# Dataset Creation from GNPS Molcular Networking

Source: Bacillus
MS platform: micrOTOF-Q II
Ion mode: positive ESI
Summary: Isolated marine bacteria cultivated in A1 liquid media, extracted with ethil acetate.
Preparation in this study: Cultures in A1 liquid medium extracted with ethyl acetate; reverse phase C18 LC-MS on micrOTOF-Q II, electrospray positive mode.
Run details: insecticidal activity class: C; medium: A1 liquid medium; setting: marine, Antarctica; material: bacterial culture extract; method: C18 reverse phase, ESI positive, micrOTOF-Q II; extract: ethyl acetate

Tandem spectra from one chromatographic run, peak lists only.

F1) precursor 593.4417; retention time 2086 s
peak | M/Z | relative abundance
---: | ---: | ---:
1 | 117.086 | 480
2 | 133.084 | 460
3 | 327.210 | 466
4 | 341.342 | 999
5 | 377.213 | 606
6 | 385.365 | 494
7 | 397.235 | 480
8 | 579.495 | 613
9 | 590.542 | 769
10 | 591.370 | 564

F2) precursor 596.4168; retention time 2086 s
peak | M/Z | relative abundance
---: | ---: | ---:
1 | 133.085 | 485
2 | 327.195 | 539
3 | 336.243 | 495
4 | 353.221 | 675
5 | 377.219 | 999
6 | 385.366 | 675
7 | 421.241 | 552
8 | 513.407 | 470
9 | 579.491 | 639
10 | 594.592 | 920

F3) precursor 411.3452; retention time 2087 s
peak | M/Z | relative abundance
---: | ---: | ---:
1 | 268.142 | 14
2 | 283.141 | 18
3 | 283.241 | 15
4 | 325.269 | 15
5 | 355.220 | 15
6 | 371.158 | 123
7 | 373.177 | 14
8 | 396.172 | 19
9 | 409.313 | 19
10 | 411.342 | 999

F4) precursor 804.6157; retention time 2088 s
peak | M/Z | relative abundance
---: | ---: | ---:
1 | 295.204 | 97
2 | 297.212 | 94
3 | 310.197 | 94
4 | 314.821 | 84
5 | 389.269 | 101
6 | 661.443 | 212
7 | 662.443 | 180
8 | 788.584 | 287
9 | 790.562 | 82
10 | 804.619 | 999

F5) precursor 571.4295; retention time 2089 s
peak | M/Z | relative abundance
---: | ---: | ---:
1 | 133.085 | 999
2 | 309.188 | 409
3 | 341.337 | 425
4 | 353.216 | 540
5 | 371.224 | 788
6 | 372.229 | 352
7 | 386.370 | 551
8 | 428.267 | 402
9 | 569.311 | 517
10 | 569.586 | 666

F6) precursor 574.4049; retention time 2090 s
peak | M/Z | relative abundance
---: | ---: | ---:
1 | 333.185 | 741
2 | 341.343 | 768
3 | 377.216 | 999
4 | 385.367 | 658
5 | 421.248 | 359
6 | 463.243 | 350
7 | 554.428 | 327
8 | 569.311 | 322
9 | 571.409 | 460
10 | 572.496 | 488

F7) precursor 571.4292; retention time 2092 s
peak | M/Z | relative abundance
---: | ---: | ---:
1 | 133.082 | 987
2 | 265.159 | 494
3 | 341.345 | 740
4 | 353.221 | 498
5 | 371.226 | 999
6 | 377.212 | 804
7 | 421.232 | 577
8 | 547.327 | 700
9 | 568.566 | 474
10 | 569.577 | 538

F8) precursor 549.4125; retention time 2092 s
peak | M/Z | relative abundance
---: | ---: | ---:
1 | 109.096 | 142
2 | 133.082 | 209
3 | 285.270 | 201
4 | 298.167 | 169
5 | 298.346 | 999
6 | 299.353 | 327
7 | 333.187 | 230
8 | 341.421 | 148
9 | 546.479 | 173
10 | 547.451 | 207

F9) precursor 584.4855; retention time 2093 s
peak | M/Z | relative abundance
---: | ---: | ---:
1 | 121.059 | 166
2 | 130.163 | 131
3 | 315.178 | 617
4 | 419.151 | 127
5 | 441.319 | 999
6 | 442.322 | 206
7 | 567.439 | 164
8 | 581.577 | 106
9 | 582.583 | 342
10 | 584.492 | 860

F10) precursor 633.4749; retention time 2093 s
peak | M/Z | relative abundance
---: | ---: | ---:
1 | 341.342 | 27
2 | 361.218 | 18
3 | 480.346 | 17
4 | 547.364 | 17
5 | 617.419 | 70
6 | 618.415 | 20
7 | 630.518 | 41
8 | 631.429 | 20
9 | 631.600 | 37
10 | 633.471 | 999

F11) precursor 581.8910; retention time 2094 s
peak | M/Z | relative abundance
---: | ---: | ---:
1 | 93.067 | 91
2 | 121.070 | 96
3 | 311.284 | 131
4 | 315.176 | 883
5 | 316.188 | 108
6 | 329.212 | 93
7 | 441.321 | 999
8 | 442.307 | 214
9 | 579.555 | 290
10 | 579.645 | 315

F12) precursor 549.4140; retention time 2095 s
peak | M/Z | relative abundance
---: | ---: | ---:
1 | 133.081 | 263
2 | 285.274 | 346
3 | 297.318 | 219
4 | 298.345 | 999
5 | 385.375 | 226
6 | 525.277 | 289
7 | 535.453 | 300
8 | 546.418 | 426
9 | 547.382 | 313
10 | 547.492 | 305

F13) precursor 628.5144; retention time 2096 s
peak | M/Z | relative abundance
---: | ---: | ---:
1 | 121.069 | 55
2 | 291.224 | 81
3 | 335.264 | 52
4 | 359.204 | 292
5 | 360.214 | 87
6 | 485.348 | 999
7 | 486.350 | 281
8 | 611.489 | 186
9 | 612.492 | 100
10 | 628.517 | 260

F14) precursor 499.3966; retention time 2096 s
peak | M/Z | relative abundance
---: | ---: | ---:
1 | 102.123 | 7
2 | 105.065 | 8
3 | 120.078 | 5
4 | 457.230 | 5
5 | 483.355 | 6
6 | 485.347 | 5
7 | 496.510 | 7
8 | 497.350 | 6
9 | 497.520 | 7
10 | 499.396 | 999

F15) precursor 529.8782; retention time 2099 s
peak | M/Z | relative abundance
---: | ---: | ---:
1 | 158.100 | 312
2 | 333.180 | 329
3 | 377.209 | 562
4 | 379.235 | 335
5 | 385.369 | 352
6 | 405.337 | 346
7 | 437.247 | 346
8 | 499.335 | 431
9 | 525.285 | 999
10 | 526.295 | 426

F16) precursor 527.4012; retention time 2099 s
peak | M/Z | relative abundance
---: | ---: | ---:
1 | 130.161 | 734
2 | 133.078 | 444
3 | 327.202 | 653
4 | 328.204 | 408
5 | 341.334 | 643
6 | 421.241 | 561
7 | 509.411 | 449
8 | 510.408 | 515
9 | 524.516 | 999
10 | 525.492 | 790

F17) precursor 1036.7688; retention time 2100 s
peak | M/Z | relative abundance
---: | ---: | ---:
1 | 97.099 | 37
2 | 113.058 | 29
3 | 133.086 | 63
4 | 259.151 | 30
5 | 360.096 | 34
6 | 442.276 | 22
7 | 926.803 | 32
8 | 1019.783 | 32
9 | 1020.760 | 20
10 | 1036.775 | 999

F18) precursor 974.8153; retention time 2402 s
peak | M/Z | relative abundance
---: | ---: | ---:
1 | 158.971 | 26
2 | 430.913 | 999
3 | 431.920 | 372
4 | 432.923 | 108
5 | 471.933 | 46
6 | 566.894 | 74
7 | 702.862 | 66
8 | 703.861 | 43

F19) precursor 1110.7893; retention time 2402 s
peak | M/Z | relative abundance
---: | ---: | ---:
1 | 158.965 | 76
2 | 294.936 | 44
3 | 430.912 | 999
4 | 431.920 | 53
5 | 566.889 | 284
6 | 567.892 | 43
7 | 702.860 | 232
8 | 838.835 | 498
9 | 839.839 | 51
10 | 974.813 | 55

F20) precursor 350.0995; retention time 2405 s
peak | M/Z | relative abundance
---: | ---: | ---:
1 | 108.022 | 123
2 | 131.957 | 159
3 | 137.959 | 204
4 | 248.032 | 168
5 | 262.956 | 182
6 | 288.090 | 232
7 | 290.071 | 164
8 | 307.008 | 136
9 | 308.040 | 445
10 | 350.101 | 999

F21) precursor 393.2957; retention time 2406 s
peak | M/Z | relative abundance
---: | ---: | ---:
1 | 251.979 | 97
2 | 255.270 | 107
3 | 268.011 | 76
4 | 320.864 | 52
5 | 350.160 | 76
6 | 375.164 | 63
7 | 391.030 | 55
8 | 391.314 | 102
9 | 391.409 | 104
10 | 393.300 | 999

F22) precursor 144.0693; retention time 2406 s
peak | M/Z | relative abundance
---: | ---: | ---:
1 | 113.028 | 999
2 | 114.413 | 38
3 | 121.962 | 605
4 | 137.948 | 91

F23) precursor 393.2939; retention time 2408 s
peak | M/Z | relative abundance
---: | ---: | ---:
1 | 123.059 | 68
2 | 281.173 | 102
3 | 293.202 | 76
4 | 302.134 | 62
5 | 311.284 | 104
6 | 333.153 | 90
7 | 348.364 | 46
8 | 349.290 | 60
9 | 355.099 | 46
10 | 393.295 | 999

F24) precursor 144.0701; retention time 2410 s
peak | M/Z | relative abundance
---: | ---: | ---:
1 | 98.001 | 412
2 | 99.022 | 230
3 | 111.940 | 182
4 | 112.022 | 325
5 | 112.886 | 119
6 | 113.033 | 999
7 | 126.049 | 71
8 | 131.954 | 174

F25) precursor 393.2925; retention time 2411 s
peak | M/Z | relative abundance
---: | ---: | ---:
1 | 60.939 | 195
2 | 116.980 | 158
3 | 157.089 | 183
4 | 174.181 | 134
5 | 273.064 | 166
6 | 273.981 | 146
7 | 281.263 | 203
8 | 291.707 | 110
9 | 371.857 | 126
10 | 393.292 | 999

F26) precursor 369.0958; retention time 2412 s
peak | M/Z | relative abundance
---: | ---: | ---:
1 | 96.920 | 436
2 | 111.041 | 404
3 | 158.964 | 999
4 | 261.302 | 372
5 | 287.020 | 415
6 | 291.044 | 266
7 | 309.194 | 457
8 | 328.044 | 425
9 | 329.187 | 584
10 | 335.256 | 308

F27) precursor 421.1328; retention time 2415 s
peak | M/Z | relative abundance
---: | ---: | ---:
1 | 107.956 | 264
2 | 181.053 | 207
3 | 253.144 | 303
4 | 255.972 | 235
5 | 287.033 | 999
6 | 301.126 | 413
7 | 305.049 | 365
8 | 325.069 | 230
9 | 332.062 | 360
10 | 368.273 | 259

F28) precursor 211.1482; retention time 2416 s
peak | M/Z | relative abundance
---: | ---: | ---:
1 | 98.060 | 902
2 | 105.050 | 115
3 | 107.083 | 143
4 | 110.065 | 146
5 | 115.055 | 999
6 | 116.054 | 134
7 | 140.047 | 299
8 | 169.084 | 118
9 | 180.104 | 128
10 | 185.066 | 146

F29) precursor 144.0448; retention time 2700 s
peak | M/Z | relative abundance
---: | ---: | ---:
1 | 113.032 | 999
2 | 114.025 | 107
3 | 115.036 | 220
4 | 133.968 | 220
